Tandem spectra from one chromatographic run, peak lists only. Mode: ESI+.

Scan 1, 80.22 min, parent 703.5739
High, 50-100%: [183.9969]
Mid, 15-50%: [685.5855]
Low, 0-15%: [364.2408, 365.2415]

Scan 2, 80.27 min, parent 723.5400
High, 50-100%: [599.6052]
Mid, 15-50%: [365.3115, 664.5407]
Low, 0-15%: [357.0342, 364.2470, 596.4589, 597.5281, 608.5478, 625.6054, 663.7319, 705.6934, 706.6107]

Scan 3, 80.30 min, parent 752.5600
High, 50-100%: [392.2618]
Mid, 15-50%: [361.2154, 364.3232, 734.6024]
Low, 0-15%: [389.3702, 611.5457, 709.5148]

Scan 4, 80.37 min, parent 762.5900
High, 50-100%: [184.0462]
Mid, 15-50%: [185.0304, 577.5798]
Low, 0-15%: [186.0045, 378.3112, 621.5764]

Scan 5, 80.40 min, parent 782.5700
High, 50-100%: [723.5249]
Mid, 15-50%: [599.5252]
Low, 0-15%: [184.0195, 509.4897, 523.4590, 537.5750, 724.6164]

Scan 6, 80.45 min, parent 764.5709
High, 50-100%: [623.5930]
Mid, 15-50%: [184.0839, 378.3052, 493.4745, 521.5445, 705.5355, 746.5956]
Low, 0-15%: [185.0990, 373.2208, 404.4608, 467.5110, 475.5054, 477.3148, 507.5635, 547.6664, 579.5862, 581.8715, 605.9499, 640.7681, 650.4865, 677.8213, 704.9341, 721.6837, 729.5096, 747.6230, 755.8860]

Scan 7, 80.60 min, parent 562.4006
High, 50-100%: [544.5621, 545.3788]
Mid, 15-50%: [279.3146, 307.2704, 385.3291, 392.4551, 404.3954, 427.2792, 470.9340, 487.5338]
Low, 0-15%: [150.0986, 201.1676, 224.2149, 255.2531, 264.1884, 293.0600, 299.3121, 391.3766, 394.3936, 421.4527, 461.2228, 463.5270, 469.3649, 476.4991, 477.2428, 489.2780, 493.2003, 500.4448, 502.1610, 503.6579, 520.3417, 526.7025, 532.3990, 535.2557, 547.3752]

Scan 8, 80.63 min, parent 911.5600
High, 50-100%: [651.5664]
Mid, 15-50%: [282.9891, 629.6675]
Low, 0-15%: [627.3849, 650.6225]

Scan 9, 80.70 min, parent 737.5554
High, 50-100%: [737.5450]
Mid, 15-50%: [263.2744, 601.5446, 613.5958, 663.6275, 719.7979, 720.6369]
Low, 0-15%: [155.0221, 184.0772, 211.0944, 216.1034, 245.1781, 247.1944, 283.3212, 284.3274, 338.0829, 349.0244, 351.2792, 475.3268, 494.5566, 519.3244, 520.4318, 522.6736, 545.6457, 583.7043, 592.7819, 596.6390, 597.5413, 653.1992, 656.4047, 664.5929, 676.5210, 694.5524, 695.4758, 710.4116, 719.1278]

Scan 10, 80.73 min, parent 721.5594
High, 50-100%: [595.3470]
Mid, 15-50%: [184.0746, 597.6992, 606.3654, 661.4581, 704.7212]
Low, 0-15%: [185.0558, 469.3246, 596.4195, 703.9777, 710.2874]

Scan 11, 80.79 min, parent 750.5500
High, 50-100%: [184.0726]
Mid, 15-50%: [185.0761, 387.2876]
Low, 0-15%: [123.9495, 126.0051, 128.1502, 133.1017, 186.0775, 215.1334, 215.2232, 235.7857, 361.2719, 364.2542, 390.2763, 397.7637, 436.2148, 501.8023, 581.5031, 675.4214, 712.5631]

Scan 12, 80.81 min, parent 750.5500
High, 50-100%: [364.2593, 390.2557]
Mid, 15-50%: [361.3182, 387.3054, 392.3528, 609.6217, 732.5693]
Low, 0-15%: [184.1046, 359.3822, 365.3237, 366.3372, 385.3013, 493.4787, 626.6138, 707.6348]

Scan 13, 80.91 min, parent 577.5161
High, 50-100%: [239.1628, 265.2140]
Mid, 15-50%: [247.1808, 321.3163, 559.4614]
Low, 0-15%: [123.0031, 135.1168, 137.1087, 149.1327, 151.1949, 163.0347, 165.1315, 177.2275, 219.0818, 237.2001, 266.2815, 313.2256, 341.2237, 503.5829, 521.5498, 569.0214, 569.6546]

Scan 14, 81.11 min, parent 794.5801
High, 50-100%: [184.0543, 523.5278, 549.5234, 653.6004, 735.6320]
Mid, 15-50%: [457.3370, 459.3608, 521.5854, 535.5966, 537.4246, 776.6400, 777.7108]
Low, 0-15%: [199.0827, 437.2735, 438.4271, 463.2698, 464.2598, 493.3770, 495.5057, 509.5823, 551.6844, 563.6256, 577.6810, 614.8226, 736.5137, 769.1976]

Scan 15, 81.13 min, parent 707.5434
High, 50-100%: [184.1222]
Mid, 15-50%: [185.0363, 668.9086, 689.6282, 690.4751]
Low, 0-15%: [185.7853, 394.3582, 465.2474, 487.1523, 509.5482, 581.5431, 583.5731, 592.4752, 622.3207, 635.7452, 646.1882, 647.5891, 648.3718, 679.4843]

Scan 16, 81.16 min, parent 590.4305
High, 50-100%: [573.4372]
Mid, 15-50%: [572.7567]
Low, 0-15%: [530.4988]

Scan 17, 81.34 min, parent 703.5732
High, 50-100%: [184.0123]
Mid, 15-50%: [685.6036]
Low, 0-15%: [364.2430, 365.2524, 686.7021, 695.1712]

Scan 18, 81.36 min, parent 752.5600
High, 50-100%: [392.2771]
Mid, 15-50%: [361.2518, 734.6038]
Low, 0-15%: [364.3079, 389.4200, 611.5986, 709.5688]

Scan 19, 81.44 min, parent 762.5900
High, 50-100%: [184.0263]
Mid, 15-50%: [184.9772]
Low, 0-15%: [185.9432, 378.3057, 577.6417, 621.6426, 719.4881, 745.0148]

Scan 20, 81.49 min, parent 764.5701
High, 50-100%: [378.3897, 623.5689]
Mid, 15-50%: [184.1373, 185.0972, 387.4085, 493.3370, 507.5408, 521.6176, 579.5396, 663.4839, 705.5186, 721.5330, 746.6089]
Low, 0-15%: [328.3188, 380.2782, 385.3480, 404.3990, 405.0264, 465.5082, 477.4653, 481.2790, 491.5140, 495.1586, 505.5732, 547.6964, 641.4637, 648.0019, 664.5937, 677.4270, 679.3591, 687.4689, 703.5447, 716.7166, 719.6046, 729.5894, 747.5184]

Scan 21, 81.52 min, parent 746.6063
High, 50-100%: [184.0065, 605.6444]
Mid, 15-50%: [703.4800]
Low, 0-15%: [729.6177]

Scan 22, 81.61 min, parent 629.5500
High, 50-100%: [341.3058]
Mid, 15-50%: [342.2861, 343.2780, 345.2776]
Low, 0-15%: [267.2392, 271.2196, 289.2679, 346.3168, 611.5488, 612.4968]

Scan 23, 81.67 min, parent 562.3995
High, 50-100%: [544.6171]
Mid, 15-50%: [502.3255, 545.4507]
Low, 0-15%: [149.1203, 151.0930, 256.2926, 263.2373, 282.3420, 284.2965, 303.2717, 312.3540, 321.3706, 343.9323, 366.4384, 368.1695, 374.1998, 378.3885, 390.1463, 408.3337, 419.3488, 429.4773, 431.2412, 462.8175, 488.0071, 492.9090, 496.5520, 503.4991, 504.2963, 517.1799, 520.4197, 523.9308, 527.1039, 532.8423, 535.2313, 552.0071, 554.4297]

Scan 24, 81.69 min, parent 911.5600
High, 50-100%: [651.5630]
Mid, 15-50%: [282.9838]
Low, 0-15%: [629.5471, 649.5981, 650.6231]

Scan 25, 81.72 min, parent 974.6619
High, 50-100%: [627.3527, 732.7561, 843.6326, 889.6689, 938.4544]
Mid, 15-50%: [286.9346, 289.0308, 504.3837, 549.2032, 575.5317, 599.6594, 603.1036, 654.6147, 655.8505, 657.7988, 661.5479, 710.6887, 789.2424, 838.9683, 850.7909, 852.7477, 863.5099, 928.3884, 929.2294, 944.4944, 956.9480, 957.6970]
Low, 0-15%: [511.4847, 628.5331, 634.5753, 675.5942, 758.7377, 780.8444, 916.5834]

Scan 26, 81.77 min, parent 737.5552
High, 50-100%: [263.2850, 613.8054, 663.5461]
Mid, 15-50%: [301.2339, 475.2939, 519.3350, 583.3572, 591.5201, 601.7302, 664.5504, 717.2548, 719.4319, 720.4938, 728.8246]
Low, 0-15%: [184.1022, 185.1011, 264.0782, 333.4027, 354.1815, 379.2934, 436.4874, 455.3293, 465.4219, 473.5027, 493.5759, 501.3925, 554.5984, 576.4111, 578.8051, 597.7770, 603.6188, 622.5009, 625.6818, 631.1830, 695.6609, 702.5872]

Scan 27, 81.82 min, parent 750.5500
High, 50-100%: [364.2568, 390.2746]
Mid, 15-50%: [361.2632, 387.2984, 392.3577, 609.6519, 732.5682]
Low, 0-15%: [184.0673, 266.3032, 359.3187, 365.3187, 366.3959, 479.4786, 626.5944, 733.5326]

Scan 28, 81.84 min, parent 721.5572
High, 50-100%: [184.0056, 595.4295, 606.4752, 661.5378]
Mid, 15-50%: [580.6234, 592.5989, 597.5492, 703.5884, 704.5407]
Low, 0-15%: [185.0782, 291.2339, 309.2772, 441.4504, 455.1938, 465.4012, 469.1353, 523.7600, 551.3530, 571.1367, 596.5500, 598.4526, 605.2049, 607.1909, 650.5568, 685.6738, 705.3112]

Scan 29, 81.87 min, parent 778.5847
High, 50-100%: [387.2877, 392.2827]
Mid, 15-50%: [507.6033, 637.6515, 760.6800]
Low, 0-15%: [294.2006, 389.3802, 390.2991, 393.3481, 418.4019, 521.5284, 535.5680, 654.7905, 655.6600, 719.4922, 761.7985]

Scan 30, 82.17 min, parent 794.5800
High, 50-100%: [184.1365, 523.5090, 653.6337]
Mid, 15-50%: [459.3818, 495.5494, 521.5050, 535.5546, 537.5924, 549.6038, 735.6110, 777.6203]
Low, 0-15%: [199.0102, 457.2115, 507.5302, 509.5283, 522.6692, 551.5732, 577.6190, 611.6512, 614.6940, 632.7086, 736.6245, 776.7274]

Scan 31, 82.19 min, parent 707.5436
High, 50-100%: [184.0385]
Mid, 15-50%: [184.9869, 581.4787, 689.5576]
Low, 0-15%: [186.1521, 579.5425, 592.3057, 609.7541, 647.5243, 651.6773, 690.5295, 696.3077]

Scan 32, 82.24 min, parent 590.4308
High, 50-100%: [573.4187]
Mid, 15-50%: [572.4933]
Low, 0-15%: [581.5367]

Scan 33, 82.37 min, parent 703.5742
High, 50-100%: [184.0171]
Mid, 15-50%: [685.5991]
Low, 0-15%: [340.2910, 364.2424, 365.3439]

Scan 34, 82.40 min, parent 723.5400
High, 50-100%: [599.4965]
Mid, 15-50%: [365.2946, 664.4135, 706.6242]
Low, 0-15%: [364.4052, 463.4572, 577.5328, 597.5013, 625.8575, 663.5497, 680.6600, 705.6035]

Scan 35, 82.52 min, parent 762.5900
High, 50-100%: [183.9978]
Mid, 15-50%: [185.0350, 577.5510]
Low, 0-15%: [186.0671, 378.3699, 719.5397, 744.5213, 745.6335]

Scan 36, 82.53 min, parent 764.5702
High, 50-100%: [184.0724]
Mid, 15-50%: [102.1273, 185.0770]
Low, 0-15%: [232.9761, 263.2068, 283.8229, 358.2723, 426.0042, 621.7334, 676.9831]

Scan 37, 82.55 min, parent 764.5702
High, 50-100%: [623.6154]
Mid, 15-50%: [184.0060, 378.2758, 493.4737, 521.5513, 605.6544, 663.3673, 705.5936, 746.6669]
Low, 0-15%: [185.1117, 186.0310, 335.3233, 387.4322, 403.0201, 477.1837, 480.2628, 495.5860, 497.4381, 519.5192, 549.7632, 560.6069, 565.6452, 577.6984, 593.5074, 596.0588, 597.1608, 616.4764, 618.8210, 647.7203, 676.4374, 679.4348, 721.6566, 726.9583, 729.4235, 747.7089, 753.2031]

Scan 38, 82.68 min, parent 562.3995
High, 50-100%: [526.4557, 544.3533, 545.3928]
Mid, 15-50%: [139.0901, 237.0798, 250.1707, 255.2375, 279.2277, 280.3481, 292.2260, 307.3749, 312.7261, 325.2615, 450.1670, 475.1268, 508.2886, 517.3579, 518.3727, 519.2938, 535.0046]
Low, 0-15%: [218.1777, 225.7420, 236.0528, 264.9582, 266.7782, 383.3320, 421.2180, 427.2766, 436.0269, 453.4872, 457.2694, 502.2446, 522.5337, 546.6705, 553.7817, 554.5396]

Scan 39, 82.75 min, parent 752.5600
High, 50-100%: [392.2635]
Mid, 15-50%: [361.2083, 734.6923]
Low, 0-15%: [364.3121, 389.3237, 611.5860]

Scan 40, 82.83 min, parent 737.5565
High, 50-100%: [263.1941]
Mid, 15-50%: [184.0282, 475.5732, 517.3589, 519.2064, 591.7436, 601.4799, 613.8293, 631.2723, 663.5671, 719.8604, 720.8027]
Low, 0-15%: [303.7904, 387.4224, 413.2439, 429.4353, 449.3163, 466.5118, 473.0759, 493.4175, 533.4428, 541.5552, 553.4503, 565.5695, 583.8291, 596.5894, 602.4233, 605.9734, 611.6123, 620.4222, 625.7633, 645.5252, 664.4926, 677.5181, 678.5618, 702.5999]

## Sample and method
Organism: Homo sapiens
Mass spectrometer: LTQ Orbitrap Velos
Preparation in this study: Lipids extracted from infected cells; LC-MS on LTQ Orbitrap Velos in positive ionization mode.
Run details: time: 12 h post-infection; dose: MOI 5; method: lipidomics, positive ionization, LTQ Orbitrap Velos; strain: 2B4; treatment: mock infection; material: cells
Title: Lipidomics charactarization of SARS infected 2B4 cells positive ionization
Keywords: proteomics
Accession: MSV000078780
